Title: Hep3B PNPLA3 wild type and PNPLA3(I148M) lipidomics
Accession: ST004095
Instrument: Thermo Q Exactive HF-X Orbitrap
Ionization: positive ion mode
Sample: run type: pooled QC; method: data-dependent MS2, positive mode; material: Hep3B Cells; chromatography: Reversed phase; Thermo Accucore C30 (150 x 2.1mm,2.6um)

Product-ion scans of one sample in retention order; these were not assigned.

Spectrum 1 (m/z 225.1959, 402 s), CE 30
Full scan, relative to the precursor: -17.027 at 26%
225.1954:100 215.0051:76 182.0885:18 182.0640:21 148.8731:18 115.8972:20 100.1123:32

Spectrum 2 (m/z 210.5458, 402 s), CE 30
200.7729:55 163.9343:56 149.0598:96 127.8368:48 107.0703:100 102.0918:54 99.8859:49 87.0445:62 70.0273:52 59.0498:69

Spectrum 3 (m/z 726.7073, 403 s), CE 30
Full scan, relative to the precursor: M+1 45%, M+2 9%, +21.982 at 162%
700.9699:35 381.3833:75 356.2717:23 302.7952:100 302.7772:24 100.1123:41 50.9948:22

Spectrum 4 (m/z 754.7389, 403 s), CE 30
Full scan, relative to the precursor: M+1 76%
718.7656:66 705.0317:66 652.8792:59 238.8591:59 166.1239:54 132.8903:61 130.8225:64 113.1027:62 74.0968:100 60.9532:56

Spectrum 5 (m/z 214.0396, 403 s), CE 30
214.0390:42 191.0235:100 134.8389:12 61.9932:12

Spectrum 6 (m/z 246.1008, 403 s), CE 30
169.0862:82 118.9341:50 84.9601:100 50.0788:45

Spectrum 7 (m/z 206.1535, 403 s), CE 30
206.1537:100 200.9722:6 183.0377:7 147.0660:5 80.9607:6 78.8997:6 62.9286:5

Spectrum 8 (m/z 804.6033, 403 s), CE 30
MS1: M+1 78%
302.7933:64 235.8963:32 215.0423:100 113.1328:37 87.9261:39 61.0745:35

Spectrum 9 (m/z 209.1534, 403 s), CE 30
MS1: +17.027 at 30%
209.1533:100 167.0545:26 156.0218:26 149.0231:47 108.1315:23 99.0321:26 97.0236:24 84.9600:32

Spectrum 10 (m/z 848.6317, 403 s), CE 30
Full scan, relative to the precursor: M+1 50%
401.8004:71 395.4193:86 376.7394:74 357.8377:83 348.9736:80 336.8717:77 302.7999:100 301.3446:73 89.0600:92 82.0521:83

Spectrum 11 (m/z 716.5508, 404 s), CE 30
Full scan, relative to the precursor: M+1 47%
681.5105:22 302.8000:34 302.7823:44 267.9530:21 210.8958:32 210.8875:89 210.8747:100 133.0857:54 89.0600:69 62.0757:20

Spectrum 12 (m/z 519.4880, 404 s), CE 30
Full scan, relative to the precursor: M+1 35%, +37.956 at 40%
318.9236:24 302.7903:23 212.7491:100 210.1850:47 168.8684:22 123.9931:18 123.1556:19 107.9640:20 62.0135:19

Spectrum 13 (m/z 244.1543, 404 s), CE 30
237.0012:82 222.0889:76 221.0533:88 214.0401:81 209.1157:100

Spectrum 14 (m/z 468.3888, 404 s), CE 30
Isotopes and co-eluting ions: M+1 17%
309.7534:59 244.0366:60 192.7978:55 133.0860:74 89.0601:100 78.8907:56 52.9956:56

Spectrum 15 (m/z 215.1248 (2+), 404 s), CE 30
302.7910:12 232.3839:9 215.1253:100 202.7299:9 121.8344:10 108.2260:10 96.9230:9 80.4739:10 74.7977:10 60.3592:9

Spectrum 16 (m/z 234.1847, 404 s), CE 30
234.1849:100 229.0244:10 216.1385:13 188.0910:20 153.9733:10 73.0289:12 64.0720:10 50.0229:8

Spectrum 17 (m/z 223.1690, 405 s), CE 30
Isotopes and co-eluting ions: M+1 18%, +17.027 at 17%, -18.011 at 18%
223.1690:100 216.2576:23 214.8309:48 214.8198:55 150.1014:23 89.0600:45 57.9764:26

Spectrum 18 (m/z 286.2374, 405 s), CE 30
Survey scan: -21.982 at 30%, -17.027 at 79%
250.8941:43 214.6709:100 214.6589:96 208.4951:48 137.2336:43 104.6942:42 92.5315:43 83.0929:45 65.2280:40 61.4822:43

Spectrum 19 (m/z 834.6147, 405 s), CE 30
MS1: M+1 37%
652.9596:47 647.6885:48 595.3715:53 581.1502:60 518.8067:60 350.3438:48 317.0379:50 214.9999:76 214.9880:100 159.8310:49

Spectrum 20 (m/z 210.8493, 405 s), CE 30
149.0594:100 147.0502:30 128.0192:68 123.0805:36 105.0336:28 75.9651:22 72.9610:22 59.8880:24

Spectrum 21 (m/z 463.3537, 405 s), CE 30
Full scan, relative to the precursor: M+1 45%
302.7948:84 253.7210:56 211.1888:100 195.1297:50

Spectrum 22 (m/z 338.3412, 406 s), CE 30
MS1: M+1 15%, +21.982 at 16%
221.0584:100 214.7979:75 207.2121:71 176.1372:75 158.9171:69 56.0519:67

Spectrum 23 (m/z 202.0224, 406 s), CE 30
202.0220:25 179.0063:100 167.1064:40 151.9883:10 149.0956:13 64.9308:9 58.0886:11

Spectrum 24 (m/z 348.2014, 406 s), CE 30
265.7390:42 140.8744:48 113.0597:100 91.0044:52 90.9505:36 56.0738:37

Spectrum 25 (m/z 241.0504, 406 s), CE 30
241.0504:100 214.9113:24 214.1320:23 191.0238:31 177.0081:53 152.1403:24 54.0607:24

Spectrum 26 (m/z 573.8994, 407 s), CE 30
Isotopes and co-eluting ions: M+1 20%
561.2375:32 302.7891:100 262.7646:26 191.0376:21 160.0029:23 127.8415:23 101.9584:20 88.1223:22 68.0168:21 50.0019:24

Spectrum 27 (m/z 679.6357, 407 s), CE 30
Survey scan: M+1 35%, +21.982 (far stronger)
381.9394:73 381.3828:80 302.7983:100 302.7826:97 129.0157:62 116.9505:63 115.1193:60 70.9274:55 62.9914:57 62.0547:95

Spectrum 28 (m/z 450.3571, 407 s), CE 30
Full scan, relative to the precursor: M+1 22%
339.0428:83 336.7843:79 302.7918:100 177.2211:81 149.0231:92 126.9856:84 114.8868:75 82.9293:86 71.9288:71 70.0178:92

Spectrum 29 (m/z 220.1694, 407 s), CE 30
220.1693:100 214.1959:17 214.1842:22 168.9340:8 73.0521:8 50.9099:8

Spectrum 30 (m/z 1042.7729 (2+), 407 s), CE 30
2015.7844:56 1920.0259:49 879.9215:47 764.7557:45 662.5236:43 302.7979:59 256.6129:38 214.6751:55 214.6641:100 148.5283:36

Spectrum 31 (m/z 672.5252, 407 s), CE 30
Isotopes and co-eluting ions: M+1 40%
559.0215:28 512.1243:29 472.0450:31 437.5101:29 328.6706:29 302.7919:45 160.0956:30 133.0859:59 89.0601:100 62.0024:29

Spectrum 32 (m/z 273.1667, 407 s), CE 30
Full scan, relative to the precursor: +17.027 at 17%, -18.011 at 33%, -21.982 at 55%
273.1665:100 214.9481:40 74.9422:13 72.9161:13 57.0204:13

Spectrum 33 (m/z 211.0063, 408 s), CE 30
153.0909:23 151.0753:33 149.0593:100 147.0496:33 128.0190:79 123.0803:39 113.9073:19 105.0335:47 105.0034:20

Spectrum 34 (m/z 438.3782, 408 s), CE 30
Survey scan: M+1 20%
423.3924:24 353.3369:25 324.2946:24 302.7985:26 239.7571:21 214.0228:100 133.0856:49 89.0601:31 88.0539:22 61.9936:28

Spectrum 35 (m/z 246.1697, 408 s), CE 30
198.1138:50 172.0992:48 98.9649:50 84.9600:100

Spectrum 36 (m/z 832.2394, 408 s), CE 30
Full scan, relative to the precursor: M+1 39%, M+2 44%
469.2887:53 303.6816:77 302.7860:100 300.7133:52 239.9468:72 203.0189:57 92.0014:55 76.9144:50 73.0158:51

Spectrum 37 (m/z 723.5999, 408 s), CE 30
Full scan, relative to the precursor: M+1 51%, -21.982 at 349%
723.5994:100 701.5923:6 518.4582:4 512.9284:4 482.7232:4 302.7926:18 267.8495:4 229.2039:5 216.7498:4 182.1544:4

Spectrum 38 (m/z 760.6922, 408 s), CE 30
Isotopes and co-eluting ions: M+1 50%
701.3287:35 520.7326:24 517.2420:24 434.9428:25 401.3514:52 384.3248:100 302.7934:85 133.0855:31 107.9557:23 89.0601:53

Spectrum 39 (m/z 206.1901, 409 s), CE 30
206.1899:100 183.0371:12 138.1192:8 116.9300:8 84.9591:8 52.9837:8

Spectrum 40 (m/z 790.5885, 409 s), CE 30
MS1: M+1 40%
677.0734:43 615.7970:47 578.2864:45 532.8107:47 382.6965:41 302.8020:83 302.7817:100 205.0808:44 180.7942:41 89.0601:88

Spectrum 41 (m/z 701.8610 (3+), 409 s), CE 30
665.5970:14 401.3518:63 384.3253:100 355.2989:9

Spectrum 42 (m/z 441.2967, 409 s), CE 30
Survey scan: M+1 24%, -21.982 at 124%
312.1738:19 302.8024:26 302.7855:34 246.1529:20 211.8033:100 211.7903:66

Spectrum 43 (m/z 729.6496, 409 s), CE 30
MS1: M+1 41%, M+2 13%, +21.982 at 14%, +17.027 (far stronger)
608.7667:87 388.3223:88 302.8011:100 219.1060:83 200.0509:84 166.1620:81 98.0068:87 84.9402:81

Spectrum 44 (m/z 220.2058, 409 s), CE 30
220.2059:100 96.8555:9 87.0416:9

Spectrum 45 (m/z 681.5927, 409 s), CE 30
645.6282:25 381.3831:100 364.3567:24 302.7913:4 105.0700:3 100.1123:25

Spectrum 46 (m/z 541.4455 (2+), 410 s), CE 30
1023.7157:53 490.8954:43 381.7995:50 350.5602:51 214.6732:83 214.6616:100 210.7572:54 125.0996:44 99.9177:47 75.3988:47

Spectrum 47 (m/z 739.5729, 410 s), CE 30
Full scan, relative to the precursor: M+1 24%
302.8025:38 302.7827:42 297.8240:20 279.0542:20 278.8191:22 210.8125:27 210.8035:100 210.7906:95 151.8435:19 62.0811:23

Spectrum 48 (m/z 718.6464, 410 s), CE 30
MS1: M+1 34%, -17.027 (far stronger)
377.3157:72 330.0127:64 302.7954:100 184.0734:68 162.1803:64 127.0779:60 90.9338:53 82.0986:54

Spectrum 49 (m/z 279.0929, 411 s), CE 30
279.0928:100 219.0563:11 211.1130:51 211.0997:18 200.1858:7 187.9318:6 185.1994:7 149.0230:13 85.0453:6 70.0162:6

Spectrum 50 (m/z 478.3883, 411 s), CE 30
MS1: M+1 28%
327.7278:13 302.7887:34 296.0453:12 211.0214:100 90.0466:11 60.0814:33 54.9586:11

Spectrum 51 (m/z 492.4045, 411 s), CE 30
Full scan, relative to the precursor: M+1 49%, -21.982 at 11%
408.2411:27 383.6503:30 369.0157:27 365.2504:25 302.7961:52 211.2692:30 78.1014:25 74.0970:100

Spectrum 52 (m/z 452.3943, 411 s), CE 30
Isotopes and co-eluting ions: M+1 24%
388.0788:34 376.8484:36 305.8565:36 302.7850:45 167.7954:36 158.0967:31 133.0858:63 92.0466:35 89.0600:100 62.0206:56

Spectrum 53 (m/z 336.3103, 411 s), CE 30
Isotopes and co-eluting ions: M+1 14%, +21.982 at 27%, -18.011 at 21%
326.3387:92 302.7986:88 237.9950:100 66.9929:93 58.0413:85

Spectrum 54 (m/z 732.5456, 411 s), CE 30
384.3256:100 302.0641:32 298.0720:34 214.1700:95 195.8163:30 160.9212:30 133.0860:36 89.0600:56 61.9923:35 56.8918:33

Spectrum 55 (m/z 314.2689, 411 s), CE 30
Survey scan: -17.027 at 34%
302.7938:60 214.6687:100 214.6564:81 182.2176:44 175.5263:38 173.4676:35 78.0943:37 60.3172:33 58.0979:42 55.2326:36

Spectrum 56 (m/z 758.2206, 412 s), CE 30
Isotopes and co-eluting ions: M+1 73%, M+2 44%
711.1204:88 504.4833:93 380.3256:100 337.0398:76 321.3186:85 189.1239:79 173.8889:68

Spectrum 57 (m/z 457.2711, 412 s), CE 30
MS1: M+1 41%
400.4227:24 373.2690:25 302.7943:100 242.7551:26 176.9271:22 135.9927:18 125.9762:20 96.0483:22

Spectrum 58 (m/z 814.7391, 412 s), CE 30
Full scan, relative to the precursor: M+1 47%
485.4726:34 477.1485:35 459.5061:32 326.6695:32 318.9746:29 302.7842:37 196.8210:33 114.1278:100 64.9071:29 62.0172:39

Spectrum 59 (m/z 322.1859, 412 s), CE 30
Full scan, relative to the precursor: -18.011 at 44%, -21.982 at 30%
311.0009:26 302.7995:33 219.0207:26 215.0021:100 214.9830:29 156.8214:26 51.9754:23

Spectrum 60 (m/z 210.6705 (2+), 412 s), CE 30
419.3391:38 408.0658:39 302.7883:52 263.8961:36 214.6735:59 214.6623:100 149.7942:37 149.0592:50 128.0193:58 123.0803:55

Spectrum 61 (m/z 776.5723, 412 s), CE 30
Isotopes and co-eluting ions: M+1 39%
756.3796:18 461.9486:21 302.7882:19 212.0808:100 178.7987:15 113.0047:15 74.0969:20

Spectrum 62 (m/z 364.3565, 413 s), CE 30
364.3553:72 329.7679:60 302.7878:70 259.0943:63 212.0722:100 194.8489:63 135.0096:64 102.1140:55 52.8974:58 50.9259:61

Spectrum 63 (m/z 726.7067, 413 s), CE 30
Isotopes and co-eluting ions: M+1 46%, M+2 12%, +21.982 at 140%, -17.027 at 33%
645.6296:39 425.7461:27 381.3829:100 364.3549:38 305.2574:26 302.7925:41 239.2419:27 72.0829:27 66.0312:27 61.9883:35

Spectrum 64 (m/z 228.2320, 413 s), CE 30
228.2319:100 205.0392:32 149.0592:20 61.9876:13 61.0486:10 60.9209:12 50.0161:11

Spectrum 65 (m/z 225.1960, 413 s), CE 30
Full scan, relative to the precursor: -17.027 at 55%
225.1957:100 214.8911:25 214.8791:26 188.8583:15 183.1958:15 131.1328:16 100.1122:30 62.0813:16

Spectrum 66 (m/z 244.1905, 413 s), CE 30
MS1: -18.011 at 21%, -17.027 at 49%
146.1828:100 138.0750:85 127.0764:83 121.8390:87 108.0970:85 87.0110:80

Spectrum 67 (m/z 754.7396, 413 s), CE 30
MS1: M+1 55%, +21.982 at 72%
381.3822:31 311.3284:30 302.7916:100 156.0859:26 145.1453:29 132.8370:33 103.9572:26 74.0970:75 62.0862:30 62.0846:31

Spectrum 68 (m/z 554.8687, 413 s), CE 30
550.2729:32 302.7912:38 214.0257:100 214.0138:46 178.1846:32 68.0628:30

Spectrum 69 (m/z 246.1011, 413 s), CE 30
242.7995:55 215.1180:47 214.0683:48 196.0090:52 190.8027:57 172.1941:57 156.8582:52 84.9601:100 72.0894:54 67.0408:62

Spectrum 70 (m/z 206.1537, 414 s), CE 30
206.1537:100 188.1071:10 183.0380:7 134.0646:6 120.0244:6 115.1466:6 99.0760:6

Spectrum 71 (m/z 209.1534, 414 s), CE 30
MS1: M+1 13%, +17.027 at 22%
209.1535:100 183.0380:30 149.0233:30 96.9612:22 69.0802:23 61.9878:24 61.0765:22

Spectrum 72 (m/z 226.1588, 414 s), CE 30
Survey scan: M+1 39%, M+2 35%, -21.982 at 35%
226.1585:80 212.2520:9 211.0839:100 211.0732:16 161.9694:23 143.9590:13 135.8755:9 102.9695:9 98.9314:10 62.0633:10

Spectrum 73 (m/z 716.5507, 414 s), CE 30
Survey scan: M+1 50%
448.2774:66 445.9515:73 304.2812:69 302.7997:88 302.7828:68 295.1797:76 286.6842:74 207.8138:71 89.0602:100 62.0516:72

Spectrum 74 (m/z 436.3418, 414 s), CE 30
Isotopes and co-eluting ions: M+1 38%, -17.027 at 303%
364.3151:50 316.2937:49 302.7937:100 291.8604:47 289.8068:45 215.0594:47 181.1413:56 101.0577:50 92.8790:54

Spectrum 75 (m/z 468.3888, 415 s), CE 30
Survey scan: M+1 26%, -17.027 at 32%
458.3833:24 302.7898:100 300.7156:24 151.8343:21 89.0600:38 77.0570:20 55.8997:21

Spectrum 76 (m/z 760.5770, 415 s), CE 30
713.8339:24 450.0193:25 412.4543:24 401.3513:45 384.3247:100 376.4133:26 330.8063:26 214.8936:91 89.0600:51

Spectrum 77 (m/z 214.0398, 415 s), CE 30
214.0390:15 191.0236:100 153.8503:11 135.9592:11 121.0996:9

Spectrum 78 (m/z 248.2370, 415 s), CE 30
248.2366:100 158.0201:15 145.1150:13 103.0041:16 94.1090:15 60.9025:16 58.9617:13

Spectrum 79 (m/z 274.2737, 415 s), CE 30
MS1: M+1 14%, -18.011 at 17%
274.2736:100 195.7905:3 106.0867:3

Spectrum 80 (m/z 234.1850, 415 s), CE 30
234.1848:100 228.7975:8 213.1871:50 195.8971:9 188.0910:11 181.8380:9 99.1317:9 95.1144:10 73.0288:10 58.9193:10

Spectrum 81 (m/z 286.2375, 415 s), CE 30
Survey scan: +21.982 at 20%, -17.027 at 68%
269.8133:32 251.2230:35 235.0055:27 214.7702:100 121.9895:32 74.0969:43 52.9826:30

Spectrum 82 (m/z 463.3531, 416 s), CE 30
415.6806:51 326.2986:44 302.8000:50 298.7602:44 214.8663:62 214.8551:100 136.1084:39

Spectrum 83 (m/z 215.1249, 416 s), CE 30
215.1257:100 171.8368:13 135.8496:13 132.9673:13 112.8575:13 109.1013:14 65.9077:13

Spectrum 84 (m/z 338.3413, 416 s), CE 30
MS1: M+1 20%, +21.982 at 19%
302.7847:100 298.2459:25 258.0366:26 97.1013:33 58.9542:25

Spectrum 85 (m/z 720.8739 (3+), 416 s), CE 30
1867.2399:19 1845.6874:18 861.8681:15 762.7856:15 447.1842:16 345.4759:15 302.7858:21 212.2738:100 212.2618:27 208.4605:16

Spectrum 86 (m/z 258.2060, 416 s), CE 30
235.0505:98 211.1133:73 171.0482:75 106.8647:72 74.0969:100 62.0716:98 61.0221:79

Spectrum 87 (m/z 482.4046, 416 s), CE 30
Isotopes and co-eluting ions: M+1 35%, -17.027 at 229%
441.2960:100 407.0750:16 302.7968:41 188.9423:15 146.1462:17 133.0857:49 89.0601:40 72.8960:16 69.0108:16 64.0656:15

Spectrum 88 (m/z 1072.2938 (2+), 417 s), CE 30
1951.1649:41 1007.6157:38 930.4431:39 590.8700:40 494.5522:36 363.7677:36 298.5052:35 215.2967:100 182.5037:40 147.3900:38

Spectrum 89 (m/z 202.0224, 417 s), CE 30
202.0226:17 179.0065:100 167.1062:26 149.0959:21 54.9487:7

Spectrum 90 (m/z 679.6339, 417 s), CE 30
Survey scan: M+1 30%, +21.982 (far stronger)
520.8069:21 515.8831:21 437.0874:21 397.3792:25 355.4348:21 302.7870:26 247.0428:20 214.1416:100 100.1125:31 52.0132:21

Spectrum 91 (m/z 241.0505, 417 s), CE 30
241.0503:100 207.7908:30 177.0076:53 82.1056:33 58.0881:31 52.0417:28

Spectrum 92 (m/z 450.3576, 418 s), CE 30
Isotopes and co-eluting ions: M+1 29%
260.9146:100 236.1222:91 110.8826:86 96.9873:95

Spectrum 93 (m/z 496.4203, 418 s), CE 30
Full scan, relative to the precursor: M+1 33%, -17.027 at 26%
402.6578:29 302.7852:100 196.0020:33 183.1950:28 136.9568:26 133.0858:82 110.8606:26 104.9348:26 89.0600:98 81.8941:30

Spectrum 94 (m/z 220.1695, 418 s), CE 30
220.1695:100 186.7999:9 66.0477:10

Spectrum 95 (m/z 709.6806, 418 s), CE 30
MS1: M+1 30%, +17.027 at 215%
466.4873:70 458.2082:71 430.8317:74 381.3836:100 378.6609:81 364.0547:69 319.2493:73 302.7972:97 296.3197:87 101.9789:72

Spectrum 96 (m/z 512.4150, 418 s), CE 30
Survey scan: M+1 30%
425.3696:52 322.1945:46 321.6860:48 302.7965:86 141.0983:44 136.8646:53 133.0857:71 89.0601:100 64.9421:44 62.0515:57

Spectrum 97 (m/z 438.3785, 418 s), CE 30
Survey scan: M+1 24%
412.7477:68 363.2771:61 329.9308:67 302.7877:78 280.7037:58 223.0424:53 136.0449:61 133.0859:100 112.9310:57 89.0603:77

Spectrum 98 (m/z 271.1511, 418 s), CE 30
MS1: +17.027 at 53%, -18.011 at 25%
271.1514:100 72.9444:52 62.0438:73

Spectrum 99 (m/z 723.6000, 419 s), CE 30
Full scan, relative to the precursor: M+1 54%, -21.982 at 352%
723.5991:100 506.8654:3 450.2412:4 433.6734:4 423.0188:4 302.8000:6 302.7805:5 84.9090:3

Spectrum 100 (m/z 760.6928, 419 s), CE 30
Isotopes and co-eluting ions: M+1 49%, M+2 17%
700.7118:20 541.6448:17 528.3903:19 469.0153:17 427.3958:18 401.3514:37 384.3253:100 302.7910:75 299.0328:17 89.0603:20

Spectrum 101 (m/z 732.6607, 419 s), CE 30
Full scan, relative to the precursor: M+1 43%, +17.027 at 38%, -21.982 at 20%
724.1632:30 701.5546:45 665.7534:29 579.7893:25 518.0754:28 384.3259:81 302.7958:100 291.0965:25 258.2481:30 133.0860:27

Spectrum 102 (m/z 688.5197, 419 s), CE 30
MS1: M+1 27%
556.4818:36 463.5525:41 351.2856:35 256.2097:36 215.1480:100 133.0856:49 97.8672:33 94.9435:36 89.0601:56 61.9812:33

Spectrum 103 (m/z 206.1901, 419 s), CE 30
206.1901:100 188.1066:15 183.0373:13 155.0661:9 102.8793:9 74.0746:10

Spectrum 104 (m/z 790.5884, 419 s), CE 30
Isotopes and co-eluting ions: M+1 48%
773.3693:52 728.0845:64 586.7243:54 538.5608:55 302.7951:100 202.0422:52 89.0602:93

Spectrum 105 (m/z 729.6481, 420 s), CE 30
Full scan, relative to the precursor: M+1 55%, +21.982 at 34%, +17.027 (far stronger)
580.4187:54 536.9462:51 490.6710:59 412.3565:99 384.3254:100 222.0414:52 78.9664:49 78.9550:46 62.9884:45 61.9875:45

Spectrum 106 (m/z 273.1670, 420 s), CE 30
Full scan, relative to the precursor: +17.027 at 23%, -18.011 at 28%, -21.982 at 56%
273.1662:100 209.2352:11 92.9461:14 66.0489:12 64.0320:12

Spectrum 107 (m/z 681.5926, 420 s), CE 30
645.6279:25 381.3833:100 364.3566:24 214.9581:4 100.1123:28

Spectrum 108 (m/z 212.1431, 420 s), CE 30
212.1432:100 195.1224:46 133.0860:30 128.8584:10 89.0601:51

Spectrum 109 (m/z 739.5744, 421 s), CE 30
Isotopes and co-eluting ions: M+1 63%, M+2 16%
739.5837:87 616.8607:71 437.9371:64 337.8182:62 314.8185:63 302.7904:100 279.1063:68 193.2034:62 158.9566:73 152.9636:66

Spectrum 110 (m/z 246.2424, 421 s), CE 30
246.2425:100 123.9078:19 86.9793:18 84.9602:28 79.0062:20 64.0945:14

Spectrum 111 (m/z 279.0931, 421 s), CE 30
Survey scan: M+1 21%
279.0928:100 211.1133:41 211.1013:15 149.0230:19 140.9824:7 138.9570:6 111.0813:6 87.0280:5 62.0637:7

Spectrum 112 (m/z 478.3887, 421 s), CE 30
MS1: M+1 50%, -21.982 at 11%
421.8279:30 302.8042:54 302.7834:100 294.0186:26 94.9444:25 79.8701:28 60.0815:67

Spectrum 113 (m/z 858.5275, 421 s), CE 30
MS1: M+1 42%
498.1810:94 475.8698:94 369.4545:91 302.7996:100 92.1297:82 70.0943:97

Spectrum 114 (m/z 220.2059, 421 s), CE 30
220.2058:100 214.6632:32 120.5058:10 104.7556:9 58.0910:9 56.5772:9

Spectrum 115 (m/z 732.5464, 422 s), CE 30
384.3256:100 302.7990:50 302.7814:25 281.7799:25 257.9363:28 217.1115:26 150.9003:23 89.0603:43 62.0553:35 55.9265:26

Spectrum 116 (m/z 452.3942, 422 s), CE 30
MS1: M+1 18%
407.9890:25 302.7947:100 302.7768:27 272.0014:25 186.9456:25 176.8725:29 167.1029:24 133.0857:31 89.0601:44 50.9016:26

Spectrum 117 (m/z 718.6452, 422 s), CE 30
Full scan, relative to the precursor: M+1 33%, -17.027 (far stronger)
693.6900:10 434.8592:9 384.3242:13 348.6806:11 302.7937:29 210.8061:18 210.7939:100 63.0819:10 62.0803:11 59.9310:8

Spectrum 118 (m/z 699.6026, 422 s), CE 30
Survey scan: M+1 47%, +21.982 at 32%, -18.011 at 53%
573.0294:27 400.3209:32 384.3254:60 302.7950:100 299.3682:25 184.1507:21 149.8587:24 140.8487:26 105.0702:44 51.9193:23
